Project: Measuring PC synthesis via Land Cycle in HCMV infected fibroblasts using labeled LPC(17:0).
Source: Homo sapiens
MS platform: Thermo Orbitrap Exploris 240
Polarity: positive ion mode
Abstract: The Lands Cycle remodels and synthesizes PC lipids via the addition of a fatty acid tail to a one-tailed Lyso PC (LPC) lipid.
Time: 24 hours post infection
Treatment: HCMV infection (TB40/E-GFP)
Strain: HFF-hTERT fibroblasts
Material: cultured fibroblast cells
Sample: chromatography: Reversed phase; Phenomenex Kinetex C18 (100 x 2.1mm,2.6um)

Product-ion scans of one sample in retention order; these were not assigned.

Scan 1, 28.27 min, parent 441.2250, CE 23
<56.0746, 4>
<142.1856, 4>
<145.9056, 4>
<378.2442, 4>
<441.2248, 100>

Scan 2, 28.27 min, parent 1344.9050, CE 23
<202.0887, 100>
<284.2869, 56>
<324.3234, 64>
<607.3355, 55>
<660.5493, 53>
<687.9221, 54>
<849.3838, 45>
<1055.9164, 58>

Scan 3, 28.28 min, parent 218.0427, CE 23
<52.0557, 28>
<86.9417, 29>
<131.1350, 32>
<218.0430, 100>

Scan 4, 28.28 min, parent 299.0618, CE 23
<50.0565, 52>
<52.9658, 43>
<62.0139, 45>
<76.8816, 37>
<265.1138, 43>
<299.0616, 100>

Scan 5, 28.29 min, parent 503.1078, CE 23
<60.0327, 23>
<149.0450, 49>
<196.8548, 27>
<200.8804, 22>
<213.7679, 26>
<281.0512, 45>
<299.0623, 100>
<324.1039, 22>
<415.0375, 97>

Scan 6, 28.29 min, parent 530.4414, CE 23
<108.1059, 87>
<188.7816, 90>
<313.2550, 100>
<320.2591, 95>

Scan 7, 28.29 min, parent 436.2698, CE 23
<57.9461, 77>
<63.9228, 84>
<73.0913, 82>
<97.9910, 86>
<123.1032, 76>
<180.0984, 93>
<250.1410, 96>
<260.9145, 94>
<338.8463, 100>

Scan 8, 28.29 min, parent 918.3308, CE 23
<158.9317, 59>
<159.0810, 54>
<166.2153, 63>
<175.2050, 54>
<202.0888, 100>
<363.9693, 56>
<398.2886, 63>
<699.9692, 66>
<701.7744, 65>
<710.7178, 73>

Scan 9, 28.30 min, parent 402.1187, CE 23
<74.0737, 83>
<89.1126, 89>
<156.9101, 95>
<314.0058, 100>
<362.1939, 86>

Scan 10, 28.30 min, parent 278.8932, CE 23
<51.0508, 97>
<66.9259, 95>
<85.0734, 97>
<140.0541, 93>
<205.0547, 100>

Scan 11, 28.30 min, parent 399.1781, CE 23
<70.0123, 2>
<78.9614, 2>
<94.8621, 2>
<107.0798, 2>
<386.0294, 2>
<399.1776, 100>

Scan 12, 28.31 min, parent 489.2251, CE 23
<55.0407, 7>
<100.0123, 8>
<142.1361, 8>
<332.0315, 8>
<418.9954, 15>
<430.7888, 7>
<489.2245, 100>

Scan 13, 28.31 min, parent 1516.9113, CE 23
<161.5728, 78>
<163.6342, 83>
<181.4472, 83>
<193.2697, 84>
<215.5838, 78>
<234.1084, 88>
<243.8266, 80>
<246.8121, 75>
<449.7621, 77>
<513.3901, 86>
<530.6295, 79>
<1021.9907, 95>
<1027.0533, 96>
<1081.8219, 100>

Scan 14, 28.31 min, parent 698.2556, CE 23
<98.0079, 54>
<113.0326, 49>
<192.0070, 47>
<202.0890, 100>
<221.0843, 76>
<239.0949, 60>
<295.1035, 67>
<308.0717, 55>
<369.1234, 76>
<635.1511, 60>

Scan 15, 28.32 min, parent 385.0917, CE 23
<90.0378, 9>
<132.9160, 9>
<144.1219, 9>
<182.9627, 10>
<234.9076, 9>
<294.6848, 9>
<337.0101, 9>
<350.3158, 10>
<374.8584, 10>
<385.0914, 100>

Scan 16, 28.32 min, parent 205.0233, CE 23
<55.9981, 10>
<59.0330, 9>
<88.9781, 14>
<123.9408, 10>
<145.1560, 8>
<202.0889, 16>
<205.0230, 100>

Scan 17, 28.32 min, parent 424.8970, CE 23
<67.0728, 65>
<88.8840, 66>
<104.8994, 67>
<155.9488, 62>
<202.0655, 100>
<235.0907, 70>
<305.7209, 63>

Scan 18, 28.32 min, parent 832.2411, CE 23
<90.9404, 10>
<96.9216, 11>
<109.1370, 9>
<160.9240, 9>
<175.1271, 10>
<177.8546, 9>
<225.0433, 10>
<239.0952, 21>
<269.9959, 12>
<281.0516, 22>
<299.0620, 34>
<355.0696, 100>
<359.0289, 11>
<380.0935, 9>
<415.0354, 20>
<417.3340, 11>
<429.0879, 23>
<449.1242, 11>
<629.5960, 10>
<683.9858, 10>

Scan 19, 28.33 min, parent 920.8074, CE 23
<181.9213, 87>
<187.6040, 83>
<192.7342, 89>
<198.3896, 98>
<344.0448, 100>

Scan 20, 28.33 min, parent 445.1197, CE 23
<51.5729, 53>
<53.4099, 50>
<66.4315, 59>
<77.1650, 48>
<84.0366, 51>
<86.6260, 56>
<124.2037, 46>
<140.5581, 51>
<141.5939, 57>
<146.7225, 55>
<179.5676, 58>
<195.4648, 51>
<229.5533, 57>
<286.5267, 60>
<356.1206, 56>
<359.0283, 100>

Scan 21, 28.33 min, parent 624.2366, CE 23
<73.8764, 94>
<224.9953, 85>
<436.2838, 92>
<489.5031, 100>

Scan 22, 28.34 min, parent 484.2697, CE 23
<58.9783, 100>
<144.8206, 91>
<401.0965, 91>
<442.9533, 88>

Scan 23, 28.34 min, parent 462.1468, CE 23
<79.9480, 59>
<98.8726, 59>
<100.0243, 66>
<147.9485, 67>
<202.0657, 100>
<363.9605, 78>

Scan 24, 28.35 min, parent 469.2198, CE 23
<66.8992, 34>
<119.1366, 34>
<166.8227, 32>
<469.2189, 100>

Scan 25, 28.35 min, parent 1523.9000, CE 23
<161.3120, 74>
<173.2028, 82>
<173.8676, 81>
<216.2788, 89>
<321.9142, 84>
<419.8431, 81>
<425.1816, 84>
<497.3106, 77>
<502.2203, 79>
<569.9213, 84>
<878.6931, 100>
<1511.0483, 87>

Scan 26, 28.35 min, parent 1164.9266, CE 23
<122.0316, 55>
<202.0886, 100>
<250.7411, 51>
<324.2037, 61>
<612.0831, 59>
<676.6328, 62>

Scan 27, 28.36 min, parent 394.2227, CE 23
<51.8935, 69>
<88.9777, 68>
<108.9620, 82>
<140.8608, 72>
<192.0101, 65>
<202.0657, 100>
<237.7317, 72>

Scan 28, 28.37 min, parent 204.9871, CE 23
<88.9780, 18>
<103.9778, 9>
<204.9870, 100>

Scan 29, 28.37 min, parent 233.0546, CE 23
<56.9316, 11>
<88.9781, 14>
<108.8802, 11>
<149.1810, 14>
<204.8929, 12>
<230.1749, 13>
<233.0545, 100>

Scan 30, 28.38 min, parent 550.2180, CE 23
<62.2853, 100>
<63.7683, 81>
<75.4204, 78>
<85.3109, 74>
<117.8635, 89>
<122.1694, 95>
<151.5747, 81>
<247.1453, 75>
<248.2993, 70>
<328.6375, 80>
